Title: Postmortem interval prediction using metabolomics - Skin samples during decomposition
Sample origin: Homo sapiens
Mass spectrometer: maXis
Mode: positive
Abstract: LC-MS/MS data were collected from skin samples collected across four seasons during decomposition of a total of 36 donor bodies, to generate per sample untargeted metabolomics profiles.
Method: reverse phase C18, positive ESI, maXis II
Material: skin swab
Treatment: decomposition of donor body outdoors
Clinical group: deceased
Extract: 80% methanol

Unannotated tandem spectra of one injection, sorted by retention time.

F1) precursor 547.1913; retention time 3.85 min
133.0845 = 7, 211.1097 = 6, 233.0728 = 23, 243.1606 = 4, 337.0992 = 100, 338.1060 = 29, 545.3359 = 4

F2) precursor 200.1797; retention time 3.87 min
81.0630 = 11, 83.0311 = 45, 94.0684 = 37, 94.9301 = 10, 95.0847 = 38, 97.0627 = 100, 101.0595 = 34, 111.1120 = 24, 112.0167 = 60, 112.0747 = 24, 119.0859 = 36, 123.1210 = 31, 124.1030 = 43, 136.1149 = 48, 153.0577 = 46, 153.1187 = 67, 163.1442 = 43, 181.0069 = 24, 181.0724 = 41, 183.1273 = 39, 187.9352 = 13, 190.1598 = 42, 196.1847 = 26

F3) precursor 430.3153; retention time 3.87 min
100.0723 = 17, 101.0561 = 17, 118.0829 = 100, 119.0799 = 8, 122.0382 = 9, 125.0975 = 12, 130.1191 = 9, 132.1033 = 8, 136.1245 = 9, 158.1065 = 8, 189.1044 = 8, 201.1269 = 7, 203.1333 = 7, 217.1448 = 18, 242.1478 = 13, 243.2116 = 7, 251.1413 = 8, 254.2077 = 9, 277.2197 = 12, 280.1615 = 8, 293.2086 = 21, 295.1650 = 8, 296.1799 = 9, 305.1125 = 9, 317.2085 = 9, 331.1345 = 8, 358.2673 = 8, 377.4156 = 8, 410.2586 = 8, 412.2976 = 18, 413.2068 = 7, 427.2155 = 9, 428.2001 = 38, 428.2585 = 21, 428.2971 = 27, 430.3136 = 53

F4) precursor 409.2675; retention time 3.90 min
97.0988 = 4, 101.0586 = 2, 123.0517 = 6, 124.0631 = 2, 141.0576 = 3, 142.0658 = 2, 211.1324 = 3, 219.1790 = 2, 230.1341 = 2, 230.1765 = 2, 233.1846 = 3, 235.1452 = 2, 237.1505 = 2, 245.0946 = 2, 264.1933 = 2, 273.1997 = 3, 286.8461 = 2, 293.2207 = 3, 315.2084 = 2, 338.2487 = 2, 373.2169 = 5, 374.2629 = 2, 375.2924 = 3, 389.2023 = 2, 389.2843 = 2, 390.2980 = 2, 391.1862 = 4, 391.2486 = 4, 392.2579 = 2, 393.1800 = 2, 407.1735 = 4, 407.2090 = 4, 407.2458 = 4, 407.2855 = 4, 407.3312 = 2, 409.2668 = 100

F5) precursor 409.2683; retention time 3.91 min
111.0788 = 4, 117.0859 = 4, 123.0545 = 7, 139.0774 = 4, 141.0599 = 7, 148.0651 = 4, 180.0552 = 5, 195.1082 = 5, 196.1332 = 5, 223.1684 = 5, 227.1070 = 5, 230.1832 = 4, 237.1378 = 8, 239.2104 = 5, 252.1313 = 6, 262.1361 = 6, 263.1776 = 4, 287.1003 = 4, 289.1523 = 4, 307.1327 = 5, 310.2377 = 7, 319.1709 = 4, 320.2226 = 4, 358.2878 = 4, 364.2436 = 6, 368.2907 = 5, 372.2792 = 4, 373.2094 = 14, 389.2357 = 5, 391.2828 = 17, 394.2087 = 5, 397.7318 = 5, 407.0736 = 5, 407.2121 = 14, 407.2559 = 8, 409.2688 = 100

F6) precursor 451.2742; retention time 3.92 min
80.0489 = 24, 141.0596 = 23, 163.0566 = 20, 163.0753 = 44, 171.1172 = 20, 173.1226 = 20, 177.1279 = 19, 196.0804 = 24, 203.1398 = 19, 225.1244 = 26, 234.0888 = 38, 249.1158 = 21, 251.1413 = 20, 259.1526 = 20, 261.1227 = 25, 275.1400 = 22, 291.1507 = 20, 311.1777 = 24, 311.2272 = 24, 330.2609 = 19, 333.2180 = 30, 353.2075 = 25, 354.2618 = 22, 364.2154 = 21, 378.1425 = 21, 379.1964 = 19, 392.2143 = 19, 417.2834 = 29, 432.2968 = 20, 433.2692 = 68, 435.2846 = 27, 447.3401 = 25, 449.1711 = 39, 449.2115 = 48, 449.2596 = 100, 449.3195 = 58

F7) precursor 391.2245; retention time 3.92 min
98.0985 = 16, 100.0378 = 11, 107.0832 = 12, 111.0795 = 11, 125.0908 = 12, 136.0385 = 11, 163.0740 = 16, 171.0866 = 12, 174.0861 = 9, 184.1213 = 11, 189.1120 = 13, 190.0776 = 10, 203.1289 = 25, 213.1037 = 11, 227.0767 = 17, 231.1191 = 30, 232.1364 = 13, 245.1375 = 22, 247.0748 = 13, 277.2247 = 12, 290.1319 = 14, 292.2207 = 11, 303.1715 = 11, 315.2168 = 12, 317.2886 = 13, 330.2169 = 11, 354.1497 = 10, 356.2132 = 11, 358.2697 = 13, 372.2153 = 15, 373.2192 = 100, 374.2209 = 30, 375.2619 = 19, 389.1894 = 22, 389.2640 = 21, 389.2996 = 14

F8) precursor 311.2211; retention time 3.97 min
88.1148 = 27, 93.0734 = 23, 105.0350 = 39, 109.0997 = 43, 123.0495 = 22, 125.0588 = 34, 126.1208 = 22, 127.1017 = 23, 129.0907 = 23, 133.0972 = 66, 137.0925 = 25, 149.1166 = 21, 162.1363 = 21, 186.1158 = 38, 212.1632 = 22, 219.1612 = 22, 227.1737 = 22, 235.1547 = 40, 254.2107 = 74, 255.1990 = 24, 259.1977 = 38, 263.1595 = 22, 271.2527 = 26, 275.1635 = 36, 275.1964 = 31, 276.1981 = 26, 276.2301 = 23, 277.2111 = 56, 278.1725 = 22, 292.1832 = 44, 293.1845 = 77, 293.2141 = 100, 294.1851 = 62, 294.2110 = 68, 295.2300 = 49, 309.2145 = 74

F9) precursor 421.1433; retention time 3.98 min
107.0430 = 4, 111.0785 = 5, 116.0669 = 4, 129.0905 = 3, 142.0811 = 4, 148.1110 = 4, 173.1119 = 5, 187.1342 = 3, 192.1127 = 3, 204.1529 = 3, 229.1105 = 6, 229.1433 = 7, 233.0680 = 7, 244.1600 = 3, 247.1573 = 4, 268.1596 = 4, 277.1815 = 5, 277.2147 = 4, 290.1872 = 3, 298.1651 = 3, 352.2583 = 4, 365.2344 = 4, 367.1880 = 5, 369.2357 = 6, 371.2281 = 3, 373.1116 = 3, 383.2561 = 5, 403.2740 = 3, 405.2657 = 6, 405.2981 = 4, 406.3256 = 4, 419.2047 = 5, 419.2425 = 6, 419.2824 = 4, 419.3251 = 5, 421.1466 = 100

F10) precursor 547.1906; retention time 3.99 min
157.0882 = 9, 174.0927 = 9, 176.0973 = 9, 188.0610 = 14, 228.0840 = 7, 230.1707 = 9, 233.0685 = 24, 239.1397 = 10, 242.2109 = 8, 261.1048 = 19, 267.0995 = 9, 268.2121 = 8, 282.1501 = 11, 286.2405 = 9, 307.1514 = 17, 308.1848 = 7, 309.1396 = 13, 309.2007 = 21, 310.1557 = 11, 312.2456 = 10, 336.2123 = 9, 337.1001 = 100, 338.1095 = 25, 357.1595 = 8, 360.1888 = 8, 364.1903 = 8, 390.2113 = 8, 432.2988 = 8, 451.0970 = 8, 467.3415 = 8, 486.2582 = 7, 527.3413 = 7, 530.3362 = 8, 545.2814 = 10, 545.3272 = 9, 545.3647 = 11

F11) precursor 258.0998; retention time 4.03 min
96.0751 = 6, 105.0067 = 6, 105.0310 = 34, 105.0716 = 8, 112.9856 = 6, 130.0554 = 5, 136.1111 = 5, 137.0823 = 5, 151.0116 = 5, 160.1102 = 5, 160.9923 = 6, 161.0855 = 5, 163.0310 = 10, 163.0709 = 100, 164.0768 = 92, 172.0384 = 6, 178.9974 = 5, 191.0611 = 10, 191.0904 = 5, 197.0081 = 17, 209.0729 = 7, 215.0209 = 39, 216.0258 = 8, 218.1209 = 5, 223.1743 = 10, 234.0798 = 5, 239.1326 = 10, 240.1310 = 33, 242.0848 = 6, 242.1139 = 6, 255.0668 = 5, 256.2729 = 6, 258.0970 = 36

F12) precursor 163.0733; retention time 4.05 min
105.0050 = 3, 105.0316 = 38, 106.0380 = 3, 124.0008 = 2, 163.0731 = 100

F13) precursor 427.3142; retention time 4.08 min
86.0936 = 17, 118.0832 = 15, 125.0936 = 35, 126.0947 = 25, 142.0909 = 16, 144.1021 = 14, 148.0595 = 23, 154.0901 = 14, 167.1529 = 15, 181.1845 = 12, 186.1486 = 14, 211.1316 = 35, 214.1498 = 19, 242.1526 = 24, 242.1771 = 14, 246.2014 = 16, 256.1297 = 14, 256.2118 = 17, 259.2108 = 12, 266.1316 = 13, 271.2080 = 15, 271.2324 = 20, 272.1748 = 16, 277.2229 = 25, 278.1788 = 14, 285.2446 = 22, 288.2181 = 14, 297.2238 = 47, 303.2047 = 12, 311.2242 = 35, 383.3234 = 100, 384.2921 = 26, 384.3253 = 34, 408.2574 = 15, 410.2752 = 21, 425.2965 = 31

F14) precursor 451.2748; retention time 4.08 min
99.0765 = 1, 117.0892 = 1, 121.0646 = 1, 123.0581 = 6, 133.1003 = 1, 141.0595 = 2, 159.0805 = 1, 159.0996 = 1, 160.9847 = 1, 163.0711 = 2, 167.1102 = 1, 181.1197 = 1, 182.1293 = 1, 198.1382 = 1, 201.1213 = 1, 222.1429 = 1, 229.1193 = 1, 239.1247 = 2, 239.1506 = 1, 245.1433 = 1, 261.1009 = 1, 318.2316 = 1, 332.1703 = 1, 332.2220 = 2, 357.2106 = 1, 377.1800 = 1, 432.2771 = 1, 432.3304 = 1, 433.2189 = 1, 433.2620 = 5, 433.3106 = 2, 434.2672 = 3, 435.2862 = 1, 449.1810 = 2, 449.2584 = 3, 451.2769 = 100

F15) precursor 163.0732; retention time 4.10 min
105.0317 = 39, 106.0364 = 2, 163.0734 = 100

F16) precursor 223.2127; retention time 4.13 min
86.0710 = 8, 97.0520 = 8, 165.1339 = 9, 166.1334 = 9, 206.1830 = 26, 223.2135 = 100

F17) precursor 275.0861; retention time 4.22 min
95.0755 = 11, 101.0492 = 8, 103.1114 = 8, 103.1192 = 9, 105.0362 = 9, 105.0617 = 7, 107.0448 = 6, 121.0539 = 10, 125.1014 = 7, 133.0947 = 7, 134.0964 = 7, 135.0785 = 8, 138.0866 = 8, 143.0794 = 7, 159.0764 = 5, 170.1335 = 7, 171.0789 = 7, 175.1511 = 11, 192.1362 = 8, 217.1902 = 11, 231.1395 = 7, 235.1344 = 8, 243.2201 = 11, 245.2094 = 5, 246.1982 = 7, 251.1257 = 6, 257.1557 = 9, 259.1607 = 6, 260.1942 = 6, 273.1897 = 9, 275.0826 = 100

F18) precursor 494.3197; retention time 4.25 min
141.0796 = 10, 149.1211 = 10, 154.0993 = 15, 167.0836 = 10, 181.0093 = 12, 183.1029 = 11, 184.0553 = 12, 210.1462 = 10, 214.1431 = 13, 223.1755 = 10, 231.2067 = 10, 239.1251 = 12, 245.1348 = 13, 250.1728 = 10, 259.0893 = 100, 261.1030 = 35, 294.2042 = 10, 309.1473 = 11, 321.2322 = 12, 335.1927 = 15, 355.1704 = 11, 369.2759 = 12, 371.0769 = 13, 391.2816 = 16, 408.2967 = 12, 442.2788 = 11, 450.3243 = 65, 451.3383 = 15, 458.3278 = 12, 476.3242 = 11, 491.2595 = 15, 492.2096 = 10, 492.2618 = 20, 492.3052 = 32, 492.3442 = 21, 494.3150 = 71

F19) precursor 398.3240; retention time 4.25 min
86.0967 = 32, 98.0990 = 24, 111.0808 = 21, 124.0671 = 22, 125.0550 = 25, 137.0418 = 26, 155.0981 = 23, 163.0592 = 32, 163.1364 = 33, 173.1177 = 42, 193.1165 = 22, 197.0805 = 21, 207.1842 = 32, 208.2005 = 25, 217.1117 = 31, 220.1635 = 25, 224.1923 = 22, 254.0677 = 24, 279.2183 = 26, 280.1175 = 22, 283.2434 = 30, 286.1957 = 23, 293.2072 = 51, 294.2169 = 33, 311.2106 = 37, 317.2054 = 23, 333.1764 = 22, 345.1949 = 22, 361.2148 = 22, 361.3167 = 23, 363.3293 = 24, 379.2682 = 23, 379.3275 = 66, 380.2866 = 34, 396.2426 = 31, 396.2810 = 100

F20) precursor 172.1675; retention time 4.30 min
99.0595 = 16, 109.1020 = 13, 116.1068 = 12, 148.9886 = 4, 154.1153 = 10, 155.0962 = 15, 156.1027 = 8, 172.1668 = 100

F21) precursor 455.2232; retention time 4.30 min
86.0946 = 11, 109.0636 = 13, 125.0945 = 11, 128.0687 = 12, 131.0813 = 11, 138.0782 = 13, 149.0583 = 13, 161.0953 = 13, 170.1831 = 12, 179.0661 = 21, 210.1433 = 12, 218.0969 = 12, 223.1522 = 12, 227.1131 = 15, 241.1966 = 18, 249.1806 = 15, 268.1402 = 13, 277.2245 = 22, 284.2060 = 13, 291.1918 = 16, 320.1854 = 13, 380.2160 = 17, 420.2416 = 19, 435.3147 = 12, 437.2393 = 12, 438.2831 = 19, 438.3168 = 14, 439.3019 = 12, 452.2695 = 20, 452.3441 = 13, 453.1805 = 18, 453.1918 = 25, 453.2232 = 28, 453.2865 = 25, 453.3249 = 48, 455.2230 = 100

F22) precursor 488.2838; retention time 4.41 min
127.0386 = 14, 163.0803 = 10, 191.0995 = 12, 205.1145 = 16, 208.1335 = 13, 227.1244 = 23, 232.0723 = 10, 250.1448 = 14, 251.0952 = 10, 260.1233 = 14, 261.1122 = 10, 283.1550 = 22, 290.2084 = 12, 302.1454 = 15, 303.1585 = 11, 304.1377 = 10, 308.2112 = 15, 316.1708 = 14, 326.2315 = 65, 327.2332 = 12, 332.1662 = 11, 335.1830 = 9, 374.1796 = 17, 388.1989 = 11, 419.2908 = 10, 453.2297 = 14, 454.3381 = 11, 471.2389 = 18, 471.2752 = 14, 472.2411 = 12, 472.3200 = 11, 485.3400 = 18, 485.3658 = 22, 486.3360 = 14, 486.3714 = 21, 488.2848 = 100

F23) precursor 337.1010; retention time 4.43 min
93.0286 = 1, 99.0774 = 1, 106.0382 = 1, 111.0426 = 1, 112.0885 = 1, 113.0874 = 1, 162.1308 = 1, 171.1125 = 1, 173.1055 = 1, 194.1134 = 1, 215.1031 = 1, 218.1346 = 1, 235.1431 = 1, 235.2107 = 1, 238.1477 = 1, 244.1983 = 1, 248.1728 = 1, 249.1925 = 1, 257.1798 = 1, 261.1710 = 1, 263.1908 = 4, 264.2090 = 2, 265.7935 = 1, 266.2463 = 1, 268.1933 = 1, 281.2206 = 4, 292.1719 = 1, 311.0860 = 1, 313.1683 = 1, 319.1813 = 1, 319.2528 = 2, 322.2564 = 1, 335.1732 = 2, 335.2069 = 3, 335.2762 = 3, 337.1005 = 100

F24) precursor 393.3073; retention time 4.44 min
127.1129 = 3, 149.0237 = 4, 163.0320 = 4, 163.1038 = 4, 222.1602 = 3, 224.0998 = 4, 224.1333 = 3, 231.1344 = 4, 235.1233 = 7, 243.1445 = 4, 246.1485 = 3, 251.1264 = 4, 252.2085 = 3, 254.1932 = 4, 266.1142 = 3, 273.1692 = 3, 276.1891 = 9, 278.1375 = 6, 278.2126 = 5, 294.1761 = 4, 305.2072 = 4, 310.2404 = 4, 322.2235 = 3, 356.2144 = 4, 358.2636 = 10, 359.2699 = 5, 373.1938 = 4, 373.2360 = 4, 375.3068 = 11, 376.2321 = 12, 376.2769 = 7, 377.2184 = 4, 377.2795 = 6, 391.1914 = 12, 391.2751 = 10, 393.3088 = 100

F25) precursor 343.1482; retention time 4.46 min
91.0492 = 4, 105.0312 = 13, 109.1021 = 7, 127.1200 = 4, 130.0477 = 4, 163.0260 = 5, 163.0726 = 100, 164.0756 = 16, 200.1333 = 4, 259.1470 = 4, 261.1724 = 5, 300.1555 = 4, 307.1926 = 4, 324.2013 = 6, 325.2099 = 7, 341.2563 = 5

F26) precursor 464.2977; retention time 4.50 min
137.1067 = 6, 154.1197 = 6, 159.1153 = 6, 162.0674 = 6, 163.1107 = 5, 168.0660 = 15, 169.0709 = 18, 170.0821 = 30, 172.1298 = 34, 185.1154 = 5, 188.1569 = 5, 189.0743 = 13, 260.1572 = 12, 261.1179 = 4, 263.1450 = 7, 264.1423 = 5, 279.2292 = 7, 291.1499 = 5, 319.1696 = 5, 324.2357 = 4, 343.1956 = 5, 346.2009 = 5, 356.1924 = 5, 414.2551 = 5, 426.3156 = 5, 432.2701 = 100, 433.2764 = 21, 444.3254 = 16, 445.2649 = 5, 445.3353 = 6, 446.2942 = 16, 447.3273 = 5, 448.3030 = 6, 461.2787 = 7, 461.3162 = 5, 462.3352 = 40

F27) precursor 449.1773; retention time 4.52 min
105.0705 = 4, 125.1018 = 4, 136.0806 = 4, 139.1120 = 5, 158.0984 = 6, 158.1170 = 10, 164.1033 = 19, 191.0799 = 6, 193.1143 = 7, 211.1258 = 7, 227.1224 = 5, 233.0667 = 8, 235.1812 = 7, 246.1460 = 5, 248.1949 = 4, 256.1490 = 4, 264.1895 = 10, 275.1711 = 4, 276.1848 = 9, 284.2074 = 5, 293.1982 = 5, 311.2132 = 8, 314.1984 = 4, 327.2117 = 4, 331.2524 = 4, 333.0666 = 5, 333.1028 = 4, 336.2390 = 5, 415.2240 = 5, 431.2505 = 4, 432.3162 = 7, 446.2996 = 5, 447.2318 = 7, 447.2879 = 17, 447.3342 = 11, 449.1755 = 100

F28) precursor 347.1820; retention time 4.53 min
83.0484 = 3, 102.0562 = 4, 119.0799 = 4, 121.1062 = 4, 122.1036 = 3, 149.0582 = 3, 159.1048 = 3, 161.0934 = 3, 174.1228 = 6, 177.1282 = 3, 178.1531 = 3, 181.1276 = 3, 182.1120 = 4, 183.0975 = 4, 186.0887 = 3, 187.1434 = 5, 188.1237 = 3, 189.1296 = 4, 190.1465 = 4, 202.1132 = 4, 203.0644 = 3, 218.9722 = 3, 233.0655 = 3, 244.1391 = 4, 274.2144 = 3, 293.2129 = 5, 294.2122 = 3, 307.2394 = 4, 312.1664 = 4, 327.2012 = 3, 328.2592 = 3, 329.2070 = 3, 330.2243 = 4, 331.2061 = 5, 332.2787 = 4, 347.1796 = 100

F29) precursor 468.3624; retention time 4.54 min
97.0625 = 2, 105.0665 = 2, 128.1447 = 10, 129.1342 = 2, 154.1183 = 4, 168.0676 = 2, 170.0804 = 5, 172.0861 = 2, 172.1329 = 5, 181.0230 = 2, 186.1526 = 2, 233.0774 = 6, 261.1053 = 14, 263.1422 = 2, 268.2263 = 2, 277.2048 = 2, 278.2102 = 3, 282.2402 = 7, 293.2116 = 2, 305.2292 = 2, 311.2354 = 2, 324.2123 = 3, 343.2287 = 2, 351.2703 = 2, 371.2392 = 2, 374.6922 = 2, 431.2441 = 3, 434.3226 = 2, 448.3124 = 2, 449.2951 = 3, 465.2868 = 3, 465.3156 = 4, 466.2331 = 5, 466.2796 = 10, 466.3526 = 11, 468.3639 = 100

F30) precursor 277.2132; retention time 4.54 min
109.1021 = 18, 111.0646 = 14, 120.0819 = 9, 121.0536 = 16, 121.0959 = 14, 133.1019 = 12, 134.1029 = 11, 135.0861 = 16, 137.0921 = 12, 144.0010 = 13, 144.0909 = 16, 149.1180 = 10, 157.0682 = 17, 158.0970 = 11, 161.1255 = 13, 162.1103 = 15, 163.1161 = 10, 170.0781 = 11, 170.1441 = 14, 170.1954 = 11, 175.1091 = 9, 179.1405 = 17, 180.9510 = 8, 181.0123 = 15, 185.1304 = 17, 194.1263 = 11, 206.1063 = 10, 221.1058 = 13, 221.1577 = 12, 223.1172 = 14, 223.1371 = 15, 229.9872 = 10, 249.2243 = 8, 255.1207 = 10, 259.2125 = 14, 277.2124 = 100

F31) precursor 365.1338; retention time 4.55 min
105.0294 = 2, 109.1004 = 2, 111.0071 = 2, 121.0732 = 2, 121.1003 = 2, 150.1178 = 3, 155.1048 = 2, 156.1709 = 3, 173.0972 = 2, 175.0946 = 2, 191.0743 = 2, 200.2004 = 4, 205.0651 = 3, 209.1230 = 2, 217.0562 = 3, 229.0947 = 2, 235.1944 = 3, 241.0734 = 2, 245.0879 = 2, 251.1476 = 3, 267.1241 = 3, 276.2039 = 2, 277.0629 = 3, 329.1622 = 3, 332.2938 = 11, 338.2608 = 2, 346.2658 = 4, 347.2264 = 4, 347.2606 = 3, 349.2339 = 7, 349.3212 = 20, 363.1671 = 6, 363.2084 = 5, 363.2755 = 9, 363.3004 = 7, 365.1313 = 100

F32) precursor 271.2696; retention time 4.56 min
97.0630 = 3, 97.1029 = 5, 148.1086 = 3, 167.1089 = 4, 181.0750 = 4, 183.1762 = 6, 192.1858 = 5, 200.1806 = 3, 200.2081 = 8, 238.1619 = 4, 248.1543 = 4, 254.2056 = 10, 254.2469 = 80, 255.2389 = 10, 262.1064 = 4, 269.2275 = 4, 271.2731 = 100

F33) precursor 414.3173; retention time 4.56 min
83.0859 = 17, 118.0917 = 28, 173.1208 = 17, 189.1057 = 21, 209.1204 = 17, 217.0739 = 17, 222.1387 = 27, 224.1619 = 27, 224.2366 = 17, 226.2097 = 27, 227.1149 = 16, 228.1594 = 15, 245.1579 = 16, 258.0862 = 22, 258.1680 = 76, 258.2253 = 16, 259.1778 = 22, 271.2001 = 18, 275.2126 = 20, 277.1836 = 16, 284.2050 = 16, 293.2157 = 56, 295.2235 = 22, 302.2260 = 19, 312.2222 = 17, 316.1570 = 16, 321.2925 = 18, 328.1837 = 20, 348.2592 = 16, 379.2539 = 19, 382.0906 = 15, 396.3031 = 28, 396.3327 = 17, 412.2879 = 43, 412.3303 = 28, 414.3168 = 100

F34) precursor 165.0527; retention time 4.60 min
105.0406 = 2, 106.0354 = 5, 107.0825 = 4, 111.0432 = 5, 121.0069 = 3, 121.0290 = 3, 122.1001 = 5, 165.0517 = 100

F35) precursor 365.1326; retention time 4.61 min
86.0907 = 4, 91.0207 = 4, 105.0712 = 4, 124.0504 = 4, 129.0508 = 4, 159.0595 = 4, 165.0877 = 4, 179.1456 = 4, 185.1219 = 4, 187.1100 = 4, 209.0948 = 3, 220.1195 = 4, 243.0809 = 4, 250.0644 = 4, 263.1767 = 4, 276.2292 = 4, 278.2035 = 4, 281.2237 = 4, 290.2141 = 4, 294.2281 = 4, 311.2466 = 4, 313.1741 = 4, 330.2026 = 4, 332.2907 = 16, 346.2711 = 22, 347.2513 = 12, 347.2811 = 6, 347.8311 = 4, 349.2566 = 7, 349.3178 = 43, 350.3175 = 5, 363.1546 = 5, 363.2211 = 4, 363.2864 = 9, 363.3300 = 14, 365.1306 = 100

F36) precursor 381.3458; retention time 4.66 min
86.0940 = 5, 148.0609 = 12, 235.2019 = 5, 292.2295 = 5, 363.3325 = 100, 364.3371 = 29, 365.3459 = 9, 379.2962 = 12, 379.3290 = 14

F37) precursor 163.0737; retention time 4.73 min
105.0300 = 37, 163.0718 = 100

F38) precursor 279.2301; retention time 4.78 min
91.0500 = 15, 95.0834 = 53, 97.0581 = 15, 99.0780 = 14, 109.1068 = 25, 123.1145 = 62, 124.1141 = 15, 131.0858 = 18, 136.1176 = 16, 137.1217 = 15, 147.0992 = 16, 151.1526 = 18, 173.1364 = 21, 176.0990 = 16, 177.1436 = 15, 180.1094 = 14, 181.1593 = 15, 191.0564 = 23, 191.0768 = 21, 192.0907 = 16, 195.1870 = 27, 205.0688 = 17, 206.1450 = 16, 210.2227 = 15, 218.1155 = 17, 234.1285 = 15, 234.1775 = 15, 242.1992 = 18, 251.2132 = 22, 260.1971 = 18, 261.2152 = 19, 262.1435 = 22, 263.2379 = 16, 267.0428 = 16, 277.2032 = 17, 279.2278 = 100

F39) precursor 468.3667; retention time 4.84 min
91.0537 = 2, 133.0993 = 2, 140.1052 = 3, 141.1240 = 2, 158.1136 = 4, 170.0841 = 4, 172.1316 = 6, 175.1130 = 2, 195.0990 = 3, 196.1181 = 3, 206.1816 = 2, 227.1916 = 2, 232.0703 = 3, 235.1750 = 2, 247.0902 = 2, 258.1893 = 3, 261.1118 = 5, 277.2079 = 3, 279.2281 = 4, 289.2045 = 3, 294.2036 = 4, 295.2270 = 5, 296.2421 = 2, 298.2387 = 2, 312.2130 = 24, 333.1509 = 2, 379.1566 = 2, 407.2739 = 3, 448.3357 = 2, 450.3105 = 2, 450.3513 = 4, 465.3231 = 10, 466.2571 = 4, 466.2948 = 6, 466.3311 = 14, 468.3634 = 100

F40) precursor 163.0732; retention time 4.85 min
94.0658 = 8, 105.0175 = 9, 105.0316 = 24, 106.0350 = 12, 120.0866 = 7, 163.0715 = 100
